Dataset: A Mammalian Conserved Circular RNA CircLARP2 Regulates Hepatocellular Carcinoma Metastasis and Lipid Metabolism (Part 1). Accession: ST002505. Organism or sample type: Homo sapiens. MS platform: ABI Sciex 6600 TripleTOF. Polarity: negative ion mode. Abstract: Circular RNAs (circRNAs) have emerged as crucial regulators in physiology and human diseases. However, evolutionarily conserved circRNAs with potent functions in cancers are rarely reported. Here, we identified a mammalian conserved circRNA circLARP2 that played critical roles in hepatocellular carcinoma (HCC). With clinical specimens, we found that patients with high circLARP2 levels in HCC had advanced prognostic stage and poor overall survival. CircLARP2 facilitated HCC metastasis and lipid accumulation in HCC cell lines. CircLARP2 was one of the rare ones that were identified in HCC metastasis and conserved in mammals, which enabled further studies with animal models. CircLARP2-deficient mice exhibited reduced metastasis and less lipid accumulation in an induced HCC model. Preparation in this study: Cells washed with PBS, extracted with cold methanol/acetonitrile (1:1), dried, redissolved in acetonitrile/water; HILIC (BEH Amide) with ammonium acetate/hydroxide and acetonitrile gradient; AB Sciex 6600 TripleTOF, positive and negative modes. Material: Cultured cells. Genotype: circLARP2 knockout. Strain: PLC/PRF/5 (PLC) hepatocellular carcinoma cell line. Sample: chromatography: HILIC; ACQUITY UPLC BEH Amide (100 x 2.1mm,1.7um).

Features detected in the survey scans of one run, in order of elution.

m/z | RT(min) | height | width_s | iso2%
362.077 | 4.95 | 6.7e4 | 3 | -
582.980 | 4.95 | 5.3e4 | 3 | -
284.050 | 4.95 | 3.5e4 | 7 | -
280.079 | 4.95 | 3.5e4 | 5 | -
762.959 | 4.95 | 2.1e4 | 3 | -
464.031 | 4.95 | 1.8e4 | 3 | -
542.060 | 4.95 | 1.5e4 | 3 | -
624.066 | 4.95 | 1.3e4 | 4 | -
124.006 | 4.95 | 1.3e4 | 9 | -
402.998 | 4.96 | 1.5e5 | 4 | 9
485.000 | 4.96 | 1.1e5 | 4 | 10
664.984 | 4.96 | 5.3e4 | 3 | -
444.082 | 4.96 | 4.8e4 | 5 | -
746.986 | 4.96 | 4.3e4 | 3 | 19
526.085 | 4.96 | 3.0e4 | 5 | -
366.056 | 4.96 | 2.5e4 | 6 | -
828.993 | 4.96 | 2.4e4 | 3 | 29
546.033 | 4.96 | 1.5e4 | 3 | -
706.068 | 4.96 | 1.2e4 | 3 | -
665.982 | 4.96 | 1.1e4 | 3 | -
567.005 | 4.97 | 1.5e5 | 5 | 11
649.012 | 4.97 | 1.3e5 | 5 | 15
731.014 | 4.97 | 9.6e4 | 5 | 15
448.055 | 4.97 | 2.8e4 | 5 | -
608.089 | 4.97 | 1.7e4 | 3 | -
690.090 | 4.97 | 1.7e4 | 8 | -
233.087 | 4.97 | 1.0e4 | 5 | -
993.004 | 4.97 | 1.0e4 | 5 | -
628.040 | 4.97 | 1.0e4 | 5 | -
263.095 | 4.97 | 9.8e3 | 9 | -
813.015 | 4.98 | 5.5e4 | 5 | 17
895.021 | 4.98 | 3.8e4 | 5 | -
530.059 | 4.98 | 2.3e4 | 6 | -
612.062 | 4.98 | 1.5e4 | 4 | 11
206.009 | 4.98 | 1.2e4 | 5 | -
1059.023 | 4.99 | 1.5e4 | 7 | 30
772.095 | 4.99 | 1.1e4 | 10 | -
694.069 | 4.99 | 1.0e4 | 8 | -
1141.034 | 4.99 | 1.0e4 | 7 | -
977.025 | 5.01 | 2.3e4 | 7 | -
